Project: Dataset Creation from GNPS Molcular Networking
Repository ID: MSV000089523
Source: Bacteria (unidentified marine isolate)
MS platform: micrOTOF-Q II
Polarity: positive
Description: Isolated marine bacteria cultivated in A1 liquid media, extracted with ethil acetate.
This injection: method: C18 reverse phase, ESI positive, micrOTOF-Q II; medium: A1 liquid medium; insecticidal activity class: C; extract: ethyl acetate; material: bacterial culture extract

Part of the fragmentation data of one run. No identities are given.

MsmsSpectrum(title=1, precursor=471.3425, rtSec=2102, mz=[95.0383,101.0695,102.1213,107.0799,253.9210,271.0103,347.2206,385.3053,388.1170,390.3274,395.1561,428.1447,430.3054,454.3333,468.9941,469.1112,469.3885,471.3430], int=[1,1,1,1,1,1,1,1,1,1,1,1,1,1,1,1,4,100])

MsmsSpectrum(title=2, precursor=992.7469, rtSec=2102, mz=[111.1195,117.0847,133.0807,134.0906,281.0479,371.1076,481.2655,524.6362,526.3369,542.3717,608.1053,699.6348,707.4471,715.8817,719.4501,753.4752,871.6690,883.1682,975.6871,976.6728,978.7880,992.7463], int=[12,7,5,6,5,9,4,6,5,4,6,4,5,5,4,5,4,4,5,4,6,100])

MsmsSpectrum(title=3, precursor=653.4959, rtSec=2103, mz=[147.1045,273.1812,285.8611,299.7296,309.2788,317.1812,317.7206,324.2154,325.3011,327.2591,338.2383,339.7153,402.9154,408.3586,463.2278,575.1971,610.4224,639.4927,650.4772,651.4012,651.5377,653.4935], int=[2,4,2,2,2,3,2,4,2,2,1,2,2,2,2,2,2,2,4,3,6,100])

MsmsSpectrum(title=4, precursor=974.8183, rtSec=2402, mz=[158.9566,232.7949,294.9351,430.2318,430.9120,431.3654,431.9230,432.1792,432.3975,432.9160,441.7917,447.1704,448.0146,472.9383,566.9000,567.8873,702.8724,703.8724,704.0485,704.8660,705.2756,838.8229], int=[3,1,2,1,100,2,29,1,1,7,1,2,1,1,3,5,16,3,2,1,1,2])

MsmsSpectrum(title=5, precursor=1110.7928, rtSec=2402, mz=[158.9660,294.9331,349.1354,430.9126,431.9144,432.9298,566.8859,567.8904,568.8869,702.8638,703.8554,838.8401,839.8470,840.8312,974.8113,975.1076], int=[5,4,1,100,5,2,29,2,1,20,3,42,7,3,5,1])

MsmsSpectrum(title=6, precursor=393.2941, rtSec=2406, mz=[49.9907,146.0160,165.8207,240.1407,257.0730,280.9896,281.1737,315.1374,347.1799,353.2795,383.1256,391.1486,391.3037,393.2959], int=[5,9,3,7,5,3,8,6,5,10,3,3,2,100])

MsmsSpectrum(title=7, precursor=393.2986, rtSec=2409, mz=[86.0366,121.0293,171.1144,278.0827,280.9616,281.1672,282.0035,283.0624,301.1461,313.1818,315.1523,322.3037,345.2051,378.7237,391.1668,393.2979], int=[3,4,3,1,4,5,1,4,14,5,7,6,8,6,2,100])

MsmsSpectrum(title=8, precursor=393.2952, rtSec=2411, mz=[46.0440,112.1297,121.0248,149.0358,260.1681,265.1772,280.9594,281.1607,283.1238,287.1944,300.7612,301.1324,304.2247,307.9518,342.2426,349.1021,367.9537,391.1337,391.3181,391.4504,391.7847,393.2943], int=[3,8,15,6,6,3,7,5,1,6,1,9,1,5,2,2,7,2,6,2,4,100])
